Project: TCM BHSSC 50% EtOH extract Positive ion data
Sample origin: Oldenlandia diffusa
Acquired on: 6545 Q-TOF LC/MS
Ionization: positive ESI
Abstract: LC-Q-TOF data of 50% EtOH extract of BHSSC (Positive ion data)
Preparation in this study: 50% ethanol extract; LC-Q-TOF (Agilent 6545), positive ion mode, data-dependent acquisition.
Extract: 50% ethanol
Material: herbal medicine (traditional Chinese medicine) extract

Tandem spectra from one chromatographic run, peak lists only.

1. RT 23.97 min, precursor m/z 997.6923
m/z = 130.1596; 277.2178; 335.2173; 351.2602; 371.2939; 421.3026; 445.2499; 461.1379; 478.2264; 587.4439; 627.4511; 685.4668; 953.4758; 997.6887
rel. int. = 14; 6; 12; 6; 21; 5; 4; 8; 7; 9; 5; 4; 7; 100

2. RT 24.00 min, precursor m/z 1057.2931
m/z = 147.0654; 148.0638; 207.0338; 221.0840; 223.0803; 281.0500; 282.0495; 341.0151; 342.0134; 355.0696; 356.0729; 357.0658; 358.0658; 415.0374
rel. int. = 50; 47; 35; 45; 73; 61; 50; 62; 33; 100; 93; 80; 45; 36

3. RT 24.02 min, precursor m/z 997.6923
m/z = 155.1047; 175.1304; 185.1191; 260.2018; 296.1033; 335.2173; 338.2751; 349.1980; 368.2359; 533.3870; 671.4813; 685.4607; 764.0324; 997.6918
rel. int. = 15; 6; 17; 12; 15; 6; 6; 23; 7; 10; 11; 12; 4; 100

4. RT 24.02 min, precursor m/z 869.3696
m/z = 119.0841; 226.9835; 263.0869; 275.1433; 313.1963; 343.0473; 381.1577; 415.2219; 489.3521; 539.1726; 633.2057; 673.2377; 783.5919
rel. int. = 100; 16; 10; 32; 8; 10; 8; 27; 11; 14; 16; 23; 7

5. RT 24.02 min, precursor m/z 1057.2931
m/z = 147.0654; 221.0850; 222.0846; 281.0524; 282.0519; 283.0466; 296.1035; 341.0180; 343.0166; 355.0682; 356.0710; 357.0648; 430.0857; 431.0892
rel. int. = 28; 45; 27; 100; 21; 24; 24; 22; 22; 64; 48; 48; 23; 21

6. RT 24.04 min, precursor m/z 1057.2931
m/z = 147.0659; 207.0323; 221.0844; 266.9990; 281.0519; 282.0557; 283.0527; 296.1037; 341.0178; 355.0683; 356.0692; 357.0610; 358.0697; 429.0822
rel. int. = 51; 50; 82; 22; 100; 26; 21; 23; 21; 97; 61; 20; 29; 30

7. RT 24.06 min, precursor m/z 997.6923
m/z = 137.0952; 259.2023; 282.0508; 535.3649; 649.5071; 685.4547; 699.4368; 997.6897
rel. int. = 12; 4; 8; 3; 6; 19; 10; 100

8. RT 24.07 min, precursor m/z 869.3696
m/z = 119.0852; 211.1457; 223.0475; 226.9835; 281.0011; 307.1874; 315.1154; 341.1321; 395.2365; 437.0873; 477.2298; 479.1351; 633.2125; 673.2354
rel. int. = 100; 7; 8; 8; 9; 7; 10; 13; 12; 15; 10; 15; 11; 17

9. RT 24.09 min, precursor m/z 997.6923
m/z = 108.0856; 261.1842; 278.2145; 282.2313; 295.2241; 297.2403; 349.1971; 685.4643; 687.3385; 741.5904; 997.6909
rel. int. = 9; 10; 12; 6; 9; 6; 26; 7; 8; 3; 100

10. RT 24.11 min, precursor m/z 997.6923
m/z = 113.0947; 167.1083; 171.0978; 241.1408; 281.2473; 335.2173; 337.2729; 685.4745; 997.6909
rel. int. = 7; 3; 12; 2; 4; 15; 7; 8; 100

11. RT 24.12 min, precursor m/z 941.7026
m/z = 289.1463; 335.2206; 576.5100; 629.4774; 688.3449; 856.4983; 905.6579; 941.7010
rel. int. = 6; 20; 12; 24; 3; 13; 4; 100

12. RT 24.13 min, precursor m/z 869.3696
m/z = 119.0844; 123.1203; 131.0860; 181.1006; 315.1149; 343.1441; 363.1596; 395.2317; 515.1384; 555.1626; 557.1844; 633.2144; 673.2441; 791.3308
rel. int. = 100; 9; 8; 8; 16; 6; 5; 11; 8; 6; 7; 8; 11; 6

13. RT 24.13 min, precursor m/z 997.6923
m/z = 110.1037; 149.1307; 305.2093; 351.2520; 363.2508; 685.4635; 699.4551; 997.6920
rel. int. = 4; 14; 1; 6; 5; 16; 7; 100

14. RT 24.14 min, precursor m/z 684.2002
m/z = 123.0784; 147.0665; 191.0017; 207.0302; 221.0815; 223.0628; 266.9989; 281.0526; 286.2701; 341.0162; 355.0678; 389.2583; 400.9927; 616.5443
rel. int. = 12; 31; 5; 11; 17; 12; 8; 12; 9; 100; 29; 6; 5; 6

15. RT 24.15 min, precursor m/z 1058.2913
m/z = 147.0636; 148.0660; 207.0347; 208.0344; 221.0821; 222.0810; 223.0794; 281.0521; 282.0509; 296.1097; 341.0177; 355.0702; 356.0703; 357.0662
rel. int. = 68; 40; 100; 46; 83; 78; 71; 83; 74; 55; 58; 91; 53; 84

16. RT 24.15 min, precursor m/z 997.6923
m/z = 128.1418; 155.1474; 253.2171; 356.2870; 573.3359; 685.4637; 685.5278; 687.3475; 953.6735; 997.6900
rel. int. = 10; 19; 10; 10; 10; 44; 10; 12; 3; 100

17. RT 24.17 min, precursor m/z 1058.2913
m/z = 147.0654; 208.0313; 221.0844; 223.0833; 281.0504; 283.0485; 341.0154; 343.0115; 355.0677; 356.0738; 357.0649; 358.0699; 431.0902; 536.9543
rel. int. = 25; 38; 79; 48; 57; 53; 48; 66; 100; 37; 74; 29; 26; 26

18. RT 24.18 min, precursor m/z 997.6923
m/z = 127.1109; 295.2232; 296.2304; 335.2236; 617.4990; 685.4627; 997.6904
rel. int. = 4; 10; 4; 3; 11; 9; 100

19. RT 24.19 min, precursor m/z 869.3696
m/z = 119.0842; 183.1162; 223.0578; 263.0810; 359.0723; 381.1577; 395.2495; 425.3810; 633.2133; 673.2425; 791.3536
rel. int. = 100; 20; 6; 28; 10; 6; 7; 9; 14; 10; 7

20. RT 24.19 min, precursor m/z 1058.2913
m/z = 147.0654; 148.0655; 149.0636; 208.0328; 221.0837; 223.0788; 281.0509; 282.0502; 283.0494; 296.0984; 297.0983; 343.0198; 355.0680; 357.0659
rel. int. = 49; 48; 24; 32; 100; 36; 47; 30; 69; 27; 26; 38; 88; 89

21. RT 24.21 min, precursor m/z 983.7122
m/z = 167.1396; 276.2347; 278.2203; 281.0530; 406.2679; 504.3705; 569.2614; 664.6255; 701.3553; 983.7109
rel. int. = 14; 12; 13; 8; 21; 12; 12; 9; 9; 100

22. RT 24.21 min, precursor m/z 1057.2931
m/z = 147.0652; 207.0302; 209.0305; 221.0846; 222.0847; 224.0763; 281.0515; 282.0513; 283.0500; 296.1032; 342.0176; 355.0678; 356.0660; 357.0646
rel. int. = 93; 45; 38; 100; 52; 33; 58; 65; 31; 31; 47; 91; 46; 68

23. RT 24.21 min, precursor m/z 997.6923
m/z = 109.0975; 139.1096; 295.2224; 335.2247; 355.2781; 448.3474; 520.3989; 685.4603; 997.6922
rel. int. = 15; 9; 9; 4; 11; 3; 7; 15; 100

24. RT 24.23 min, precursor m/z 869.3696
m/z = 119.0846; 122.0330; 235.2027; 247.1503; 263.0829; 293.0895; 339.0609; 341.1297; 359.1374; 381.1579; 515.1341; 555.1707; 633.2144; 673.2487
rel. int. = 100; 8; 4; 7; 9; 9; 7; 18; 8; 11; 11; 7; 7; 10

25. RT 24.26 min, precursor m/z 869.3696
m/z = 119.0844; 223.0475; 262.1359; 263.0821; 287.1774; 341.1297; 386.3860; 395.2355; 515.1356; 547.4672; 555.1707; 595.1947; 673.2452; 791.3052
rel. int. = 100; 7; 12; 15; 7; 9; 12; 10; 8; 10; 9; 6; 8; 10

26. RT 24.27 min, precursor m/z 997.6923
m/z = 113.0948; 136.1208; 177.1269; 213.1486; 253.2116; 291.1870; 312.2744; 349.1968; 685.4545; 706.6050; 769.6530; 997.6936
rel. int. = 11; 8; 9; 10; 6; 4; 8; 11; 6; 6; 3; 100

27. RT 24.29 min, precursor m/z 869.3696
m/z = 119.0847; 215.0454; 223.0479; 263.0817; 277.1600; 315.1149; 341.1298; 421.0968; 461.1291; 481.2336; 587.4604; 611.4559; 633.2231; 807.6392
rel. int. = 100; 7; 4; 7; 11; 9; 28; 9; 6; 14; 8; 10; 7; 9

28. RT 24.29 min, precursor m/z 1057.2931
m/z = 147.0645; 208.0315; 221.0842; 222.0846; 223.0816; 281.0510; 282.0519; 295.1024; 341.0156; 343.0157; 355.0686; 356.0667; 357.0648; 417.0350
rel. int. = 60; 19; 100; 33; 26; 73; 22; 19; 22; 22; 80; 27; 35; 18

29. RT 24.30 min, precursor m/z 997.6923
m/z = 210.1358; 210.1559; 219.1714; 260.1572; 261.1060; 292.1966; 333.2454; 335.2216; 430.2981; 505.3415; 631.5022; 671.4802; 685.4636; 997.6912
rel. int. = 20; 3; 4; 10; 14; 5; 8; 3; 4; 7; 16; 17; 14; 100

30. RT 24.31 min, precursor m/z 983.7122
m/z = 113.0927; 139.1463; 506.4224; 671.4791; 983.7084
rel. int. = 11; 10; 7; 4; 100

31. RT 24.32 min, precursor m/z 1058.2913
m/z = 147.0642; 222.0834; 223.0814; 281.0482; 282.0531; 283.0453; 295.1007; 341.0158; 343.0172; 355.0686; 356.0699; 357.0676; 358.0706; 431.0844
rel. int. = 41; 30; 49; 82; 100; 50; 36; 48; 54; 38; 65; 100; 33; 32

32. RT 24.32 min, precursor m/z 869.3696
m/z = 119.0852; 123.1179; 197.0324; 211.0526; 226.9865; 233.1339; 289.1610; 339.1150; 395.2365; 437.0880; 477.2206; 633.2142; 673.2450; 823.4453
rel. int. = 100; 16; 19; 16; 12; 19; 18; 15; 28; 9; 9; 42; 20; 16

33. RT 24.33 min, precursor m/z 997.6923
m/z = 121.0994; 165.0885; 249.1564; 277.2187; 535.2570; 631.4848; 685.4623; 699.4642; 997.6930
rel. int. = 26; 28; 6; 9; 6; 8; 12; 3; 100

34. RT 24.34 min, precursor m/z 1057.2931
m/z = 147.0639; 207.0308; 208.0322; 209.0397; 221.0840; 222.0837; 281.0511; 282.0516; 283.0461; 341.0147; 355.0672; 356.0707; 357.0654; 430.0870
rel. int. = 62; 79; 19; 17; 98; 40; 100; 81; 25; 45; 64; 39; 46; 24

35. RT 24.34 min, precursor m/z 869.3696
m/z = 119.0860; 211.0941; 224.1503; 253.1566; 255.0800; 277.1561; 341.1233; 357.1227; 359.1378; 395.2390; 429.1945; 555.1869; 673.2455; 751.3091
rel. int. = 100; 10; 11; 15; 10; 14; 11; 13; 16; 14; 18; 10; 41; 14

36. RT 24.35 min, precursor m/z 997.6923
m/z = 107.0848; 186.1296; 193.1249; 277.2121; 313.2709; 335.2185; 349.2019; 351.2540; 357.0902; 483.2528; 649.5004; 685.4545; 733.3849; 997.6910
rel. int. = 9; 2; 8; 30; 20; 16; 7; 19; 19; 17; 8; 12; 18; 100

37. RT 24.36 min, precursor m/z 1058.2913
m/z = 147.0669; 207.0304; 221.0823; 222.0841; 281.0495; 283.0492; 285.0458; 341.0153; 343.0162; 355.0676; 356.0674; 357.0616; 417.0323; 431.0806
rel. int. = 36; 34; 67; 23; 47; 20; 26; 31; 24; 100; 54; 25; 24; 31

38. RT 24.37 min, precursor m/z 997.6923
m/z = 277.2142; 295.2286; 379.2432; 423.2687; 549.3941; 566.4031; 685.4633; 699.4444; 997.6877
rel. int. = 7; 13; 5; 9; 6; 6; 13; 13; 100

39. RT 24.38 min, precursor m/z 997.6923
m/z = 114.0970; 161.1328; 171.1027; 277.2121; 335.2224; 441.2035; 461.3681; 542.2220; 542.3750; 604.5425; 685.4623; 997.6901
rel. int. = 5; 6; 15; 3; 10; 11; 6; 6; 8; 3; 10; 100

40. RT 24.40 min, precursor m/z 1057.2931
m/z = 147.0639; 148.0676; 207.0313; 221.0840; 281.0483; 282.0509; 283.0455; 341.0201; 342.0172; 343.0097; 355.0703; 356.0687; 417.0228; 430.0872
rel. int. = 50; 49; 52; 100; 78; 57; 83; 34; 41; 30; 100; 65; 24; 24

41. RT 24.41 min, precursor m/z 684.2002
m/z = 121.1001; 147.0656; 207.0302; 221.0823; 263.2555; 266.9988; 281.0473; 341.0177; 355.0677; 355.2827; 400.9908
rel. int. = 10; 21; 8; 97; 13; 55; 23; 100; 15; 17; 9

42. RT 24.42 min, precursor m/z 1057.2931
m/z = 147.0655; 148.0673; 207.0305; 221.0835; 222.0825; 281.0483; 282.0523; 283.0499; 341.0163; 355.0678; 356.0711; 357.0688; 358.0666; 431.0866
rel. int. = 28; 19; 17; 66; 23; 100; 37; 27; 34; 59; 32; 19; 23; 26

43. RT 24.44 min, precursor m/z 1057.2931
m/z = 147.0656; 207.0304; 208.0298; 221.0853; 222.0845; 281.0487; 282.0530; 295.1002; 341.0159; 342.0154; 355.0679; 356.0688; 357.0665; 430.0877
rel. int. = 43; 36; 20; 100; 54; 67; 39; 20; 51; 42; 92; 60; 33; 23

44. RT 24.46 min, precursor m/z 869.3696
m/z = 119.0843; 121.0995; 271.0817; 277.1563; 303.2317; 315.1143; 319.1596; 329.1307; 341.1284; 395.2365; 633.2146
rel. int. = 100; 4; 9; 12; 5; 8; 5; 8; 11; 19; 20

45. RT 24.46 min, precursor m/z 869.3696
m/z = 119.0847; 123.1138; 169.1023; 291.0869; 302.1007; 315.1095; 317.1865; 330.1601; 330.2180; 341.1361; 445.2490; 515.1356; 539.1661; 589.4900
rel. int. = 100; 28; 19; 12; 23; 9; 8; 6; 18; 21; 6; 13; 6; 10

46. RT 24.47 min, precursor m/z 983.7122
m/z = 139.1102; 335.2115; 671.4802; 685.4667; 699.3500; 983.7123
rel. int. = 19; 16; 23; 5; 7; 100

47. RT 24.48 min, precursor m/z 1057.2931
m/z = 147.0650; 207.0306; 208.0314; 221.0847; 223.0784; 281.0504; 282.0540; 283.0464; 284.0486; 341.0164; 355.0693; 356.0698; 357.0667; 358.0650
rel. int. = 60; 34; 27; 63; 26; 75; 48; 19; 20; 30; 100; 48; 53; 23

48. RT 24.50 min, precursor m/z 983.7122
m/z = 109.1011; 277.2121; 335.2110; 349.1967; 419.2188; 523.2565; 631.4930; 671.4880; 952.1739; 983.7078
rel. int. = 22; 10; 6; 6; 7; 11; 6; 5; 10; 100

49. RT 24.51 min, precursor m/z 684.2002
m/z = 123.9404; 147.0654; 149.0427; 207.0303; 221.0863; 266.9989; 281.0475; 324.9856; 335.0085; 341.0158; 349.2293; 355.0655; 415.2362; 626.3093
rel. int. = 14; 20; 19; 8; 38; 14; 26; 12; 11; 100; 23; 10; 11; 10

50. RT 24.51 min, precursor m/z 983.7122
m/z = 241.1408; 617.5061; 646.4802; 983.7100
rel. int. = 13; 8; 11; 100

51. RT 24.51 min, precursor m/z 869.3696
m/z = 119.0853; 131.0820; 135.1142; 156.1353; 244.9953; 259.1487; 341.1316; 381.1644; 395.2406; 459.2159; 515.1340; 609.4453; 633.2173; 751.2872
rel. int. = 100; 10; 12; 8; 7; 16; 15; 9; 6; 6; 7; 5; 6; 11

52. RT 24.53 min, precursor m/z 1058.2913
m/z = 147.0656; 221.0841; 222.0865; 223.0821; 224.0813; 281.0522; 283.0498; 342.0178; 343.0159; 355.0686; 356.0696; 357.0664; 358.0660; 430.0908
rel. int. = 41; 100; 62; 34; 27; 72; 59; 27; 39; 29; 60; 61; 37; 27

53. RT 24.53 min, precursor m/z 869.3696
m/z = 119.0846; 125.1347; 223.0475; 335.2212; 341.1329; 395.2365; 515.1419; 539.1785; 555.1693; 633.2129; 673.2450
rel. int. = 100; 5; 10; 8; 7; 8; 5; 5; 5; 14; 9

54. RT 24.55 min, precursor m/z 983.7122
m/z = 109.1012; 179.1056; 184.1420; 189.0533; 221.0795; 277.2142; 295.0994; 297.0947; 314.2747; 335.2174; 337.2774; 671.4886; 685.4567; 983.7108
rel. int. = 15; 8; 10; 14; 4; 6; 10; 9; 13; 12; 9; 18; 25; 100

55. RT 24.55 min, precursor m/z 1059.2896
m/z = 147.0654; 148.0649; 221.0845; 224.0815; 281.0515; 282.0508; 283.0482; 327.9652; 341.0150; 355.0677; 356.0715; 359.0594; 415.0320; 431.0874
rel. int. = 38; 58; 100; 30; 31; 39; 60; 37; 36; 31; 34; 37; 49; 55

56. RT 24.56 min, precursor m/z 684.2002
m/z = 105.0695; 109.1024; 123.0397; 137.0945; 147.0655; 165.0880; 221.0833; 281.0504; 335.1793; 341.0166; 355.0684; 387.2089; 400.9824; 535.2570
rel. int. = 9; 12; 12; 10; 21; 9; 19; 19; 7; 100; 7; 12; 25; 12

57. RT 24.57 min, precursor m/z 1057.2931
m/z = 147.0656; 207.0308; 221.0835; 223.0822; 281.0509; 282.0516; 283.0486; 341.0157; 342.0191; 355.0704; 356.0700; 357.0646; 416.0352; 430.0899
rel. int. = 35; 36; 100; 21; 63; 46; 30; 47; 27; 49; 41; 38; 21; 30

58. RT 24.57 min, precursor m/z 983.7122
m/z = 107.0848; 277.2120; 341.3022; 351.2476; 635.5305; 671.4792; 685.4630; 821.4575; 983.7156
rel. int. = 11; 10; 35; 12; 7; 17; 23; 4; 100

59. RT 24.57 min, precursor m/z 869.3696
m/z = 119.0840; 129.0674; 263.0818; 333.1191; 341.1298; 367.2017; 421.0968; 539.1715; 539.3599; 555.1627; 633.2187; 673.2450; 751.2994; 869.3674
rel. int. = 100; 22; 48; 9; 28; 8; 11; 21; 14; 21; 21; 30; 9; 11

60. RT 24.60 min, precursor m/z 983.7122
m/z = 277.2121; 295.2241; 313.2767; 333.2123; 356.0652; 519.4429; 539.3840; 632.4925; 671.4791; 937.7322; 983.7092
rel. int. = 11; 8; 8; 7; 8; 9; 2; 8; 11; 4; 100

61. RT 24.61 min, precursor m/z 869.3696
m/z = 119.0846; 223.0526; 263.0872; 277.1566; 302.9606; 359.2557; 365.2303; 395.2365; 539.1688; 673.2361; 713.2756; 791.3113; 869.3755
rel. int. = 100; 8; 9; 10; 6; 11; 6; 6; 13; 7; 9; 5; 5

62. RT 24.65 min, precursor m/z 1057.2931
m/z = 147.0665; 207.0309; 209.0300; 221.0842; 266.9937; 281.0509; 282.0513; 283.0442; 342.0184; 355.0696; 356.0706; 357.0643; 415.0323; 430.0838
rel. int. = 93; 30; 29; 92; 31; 100; 51; 39; 30; 82; 72; 65; 33; 32

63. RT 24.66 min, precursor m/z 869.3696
m/z = 119.0848; 193.0433; 197.0406; 263.0822; 315.1149; 338.1671; 341.1270; 341.1553; 357.0897; 451.2144; 633.2143; 673.2442; 791.3264; 869.3749
rel. int. = 100; 10; 21; 30; 22; 17; 15; 19; 17; 10; 14; 16; 16; 29

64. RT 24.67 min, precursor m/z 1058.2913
m/z = 147.0642; 207.0336; 221.0847; 222.0876; 223.0823; 224.0807; 281.0487; 282.0510; 283.0477; 342.0184; 355.0690; 357.0673; 358.0648; 432.0939
rel. int. = 48; 47; 60; 45; 60; 37; 100; 32; 73; 37; 51; 51; 35; 30

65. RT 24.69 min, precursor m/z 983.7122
m/z = 141.1261; 142.1228; 295.2247; 319.2090; 335.2173; 621.3951; 631.5015; 663.4852; 671.4838; 983.7103
rel. int. = 22; 5; 9; 3; 5; 6; 3; 3; 20; 100

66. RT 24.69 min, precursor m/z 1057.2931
m/z = 147.0657; 148.0654; 207.0305; 221.0848; 222.0848; 266.9995; 281.0489; 283.0508; 326.9650; 355.0689; 356.0694; 357.0699; 415.0332; 429.0883
rel. int. = 95; 24; 61; 86; 64; 26; 100; 32; 25; 92; 76; 41; 25; 27

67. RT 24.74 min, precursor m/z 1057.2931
m/z = 147.0655; 207.0324; 221.0840; 222.0836; 281.0503; 282.0513; 283.0453; 341.0164; 342.0176; 344.0155; 355.0681; 356.0713; 357.0670; 417.0345
rel. int. = 44; 46; 100; 36; 58; 30; 27; 50; 27; 20; 72; 64; 51; 22

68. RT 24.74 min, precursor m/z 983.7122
m/z = 123.0781; 259.2010; 283.0446; 335.2167; 349.2026; 355.0872; 405.2581; 478.2077; 495.2880; 685.4637; 728.4219; 877.4820; 983.7125
rel. int. = 22; 17; 13; 17; 13; 4; 3; 10; 10; 18; 9; 10; 100

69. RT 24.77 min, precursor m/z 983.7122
m/z = 137.1306; 207.0303; 218.2026; 239.1265; 314.2751; 342.0178; 441.1660; 515.3695; 608.4965; 671.4800; 687.3546; 983.7155
rel. int. = 9; 19; 3; 10; 10; 14; 10; 6; 9; 5; 4; 100

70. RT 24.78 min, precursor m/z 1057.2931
m/z = 147.0653; 207.0330; 221.0841; 222.0854; 281.0487; 282.0531; 283.0474; 295.1003; 341.0152; 344.0155; 355.0676; 356.0717; 357.0646; 415.0434
rel. int. = 61; 20; 58; 54; 58; 32; 44; 16; 16; 15; 100; 25; 37; 13

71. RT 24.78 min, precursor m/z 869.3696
m/z = 119.0848; 122.1020; 159.1162; 195.0611; 210.9937; 221.1515; 275.1765; 277.1603; 341.1297; 555.1713; 633.2176; 673.2451; 699.3362; 753.4907
rel. int. = 100; 15; 10; 10; 10; 13; 14; 12; 18; 12; 12; 21; 17; 13

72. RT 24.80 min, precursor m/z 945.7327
m/z = 137.1313; 419.3393; 605.2659; 689.5064; 757.4339; 945.7299
rel. int. = 22; 14; 16; 10; 4; 100

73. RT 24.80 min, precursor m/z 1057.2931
m/z = 147.0652; 221.0836; 222.0836; 223.0809; 266.9943; 281.0503; 282.0520; 283.0472; 284.0498; 341.0203; 355.0692; 356.0694; 357.0643; 430.0886
rel. int. = 29; 95; 26; 33; 35; 89; 46; 33; 22; 37; 100; 36; 47; 29

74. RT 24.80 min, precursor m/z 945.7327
m/z = 181.0878; 205.0088; 229.1554; 371.0691; 461.3606; 464.4772; 631.4777; 636.4285; 877.4799; 945.7300
rel. int. = 8; 4; 8; 12; 9; 11; 3; 8; 5; 100

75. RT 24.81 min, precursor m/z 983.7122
m/z = 135.1142; 199.1480; 219.0026; 229.1968; 277.2144; 365.2319; 535.3610; 671.4880; 685.4636; 983.7129
rel. int. = 15; 7; 6; 10; 11; 9; 8; 13; 12; 100

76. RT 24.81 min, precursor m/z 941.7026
m/z = 147.1158; 150.0995; 155.1407; 335.2230; 349.1966; 355.2800; 561.2484; 562.4768; 643.4632; 643.5565; 687.3475; 839.4149; 941.7039
rel. int. = 4; 8; 6; 7; 15; 4; 8; 13; 5; 19; 8; 8; 100

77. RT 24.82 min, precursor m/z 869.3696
m/z = 103.0548; 119.0844; 197.0360; 337.1897; 341.1297; 393.1607; 395.2358; 673.2450; 699.3454
rel. int. = 19; 100; 14; 12; 39; 8; 45; 13; 14

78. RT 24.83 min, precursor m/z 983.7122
m/z = 135.1142; 273.1833; 335.2173; 418.0396; 671.4739; 983.7072
rel. int. = 19; 22; 12; 6; 10; 100

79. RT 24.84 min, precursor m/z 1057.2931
m/z = 147.0647; 207.0308; 221.0816; 222.0869; 223.0829; 266.9989; 281.0492; 282.0515; 283.0484; 343.0127; 355.0685; 356.0698; 357.0657; 431.0812
rel. int. = 40; 44; 100; 44; 35; 31; 85; 69; 57; 39; 78; 46; 37; 33

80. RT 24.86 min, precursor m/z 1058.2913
m/z = 147.0658; 207.0320; 209.0296; 221.0821; 222.0851; 223.0830; 281.0523; 282.0513; 283.0487; 343.0152; 355.0663; 356.0701; 357.0685; 429.0843
rel. int. = 24; 40; 68; 100; 24; 18; 56; 34; 40; 26; 23; 34; 41; 25

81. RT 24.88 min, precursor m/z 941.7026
m/z = 335.2173; 373.1955; 433.3226; 629.4706; 856.7512; 941.7012
rel. int. = 25; 11; 3; 3; 10; 100

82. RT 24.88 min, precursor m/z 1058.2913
m/z = 147.0655; 149.0621; 207.0308; 221.0845; 223.0794; 281.0513; 282.0515; 283.0482; 341.0148; 344.0222; 355.0691; 356.0661; 357.0659; 431.0880
rel. int. = 54; 34; 55; 55; 88; 81; 43; 82; 39; 39; 75; 55; 100; 56

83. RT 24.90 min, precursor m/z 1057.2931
m/z = 147.0654; 207.0332; 221.0829; 222.0838; 281.0500; 282.0494; 283.0476; 296.0980; 341.0145; 342.0115; 355.0688; 356.0692; 357.0643; 416.0327
rel. int. = 62; 40; 100; 44; 53; 31; 28; 16; 19; 18; 46; 34; 46; 15

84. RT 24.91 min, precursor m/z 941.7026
m/z = 113.0947; 123.1144; 175.1488; 221.1360; 335.2110; 349.1590; 445.2563; 629.4744; 687.3457; 941.7018
rel. int. = 19; 19; 10; 7; 3; 13; 11; 16; 3; 100

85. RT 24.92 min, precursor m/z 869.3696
m/z = 105.0663; 109.0986; 119.0845; 125.0960; 132.0534; 183.1160; 209.1333; 223.0492; 229.1345; 395.2357; 515.1314; 699.3453; 716.3242; 751.3001
rel. int. = 8; 13; 100; 9; 19; 15; 9; 36; 6; 14; 6; 5; 7; 7

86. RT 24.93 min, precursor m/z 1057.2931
m/z = 147.0656; 208.0314; 221.0838; 222.0854; 281.0490; 282.0517; 283.0489; 341.0154; 342.0184; 343.0128; 355.0687; 356.0688; 357.0657; 416.0347
rel. int. = 45; 37; 100; 36; 63; 41; 32; 49; 23; 24; 97; 46; 46; 26

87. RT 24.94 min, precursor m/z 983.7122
m/z = 321.2384; 327.9723; 419.2472; 572.3010; 671.4816; 685.4636; 983.7123
rel. int. = 14; 10; 2; 8; 19; 9; 100

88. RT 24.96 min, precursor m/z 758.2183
m/z = 111.0853; 147.0643; 184.0726; 207.0302; 221.0849; 243.0182; 278.2232; 281.0502; 326.9670; 341.0154; 355.0677; 400.9824; 429.0947; 475.0025
rel. int. = 12; 63; 50; 33; 40; 22; 10; 100; 19; 60; 28; 12; 4; 7

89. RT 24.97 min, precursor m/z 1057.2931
m/z = 147.0642; 207.0304; 221.0838; 222.0832; 281.0492; 282.0508; 283.0494; 295.1052; 341.0192; 355.0678; 356.0699; 357.0659; 358.0648; 416.0334
rel. int. = 29; 24; 100; 35; 95; 68; 45; 26; 24; 79; 40; 46; 27; 26

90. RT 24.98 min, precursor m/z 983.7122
m/z = 116.0849; 120.9624; 147.0664; 193.0817; 333.2435; 339.1723; 671.4887; 685.4636; 751.7551; 786.5084; 816.4171; 983.7117
rel. int. = 13; 18; 10; 6; 17; 12; 17; 7; 11; 7; 5; 100

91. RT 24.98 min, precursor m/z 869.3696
m/z = 119.0840; 135.1142; 225.1227; 291.1692; 341.1272; 380.2066; 395.2359; 405.1676; 555.1768; 751.2906
rel. int. = 100; 6; 12; 11; 24; 19; 7; 5; 17; 6
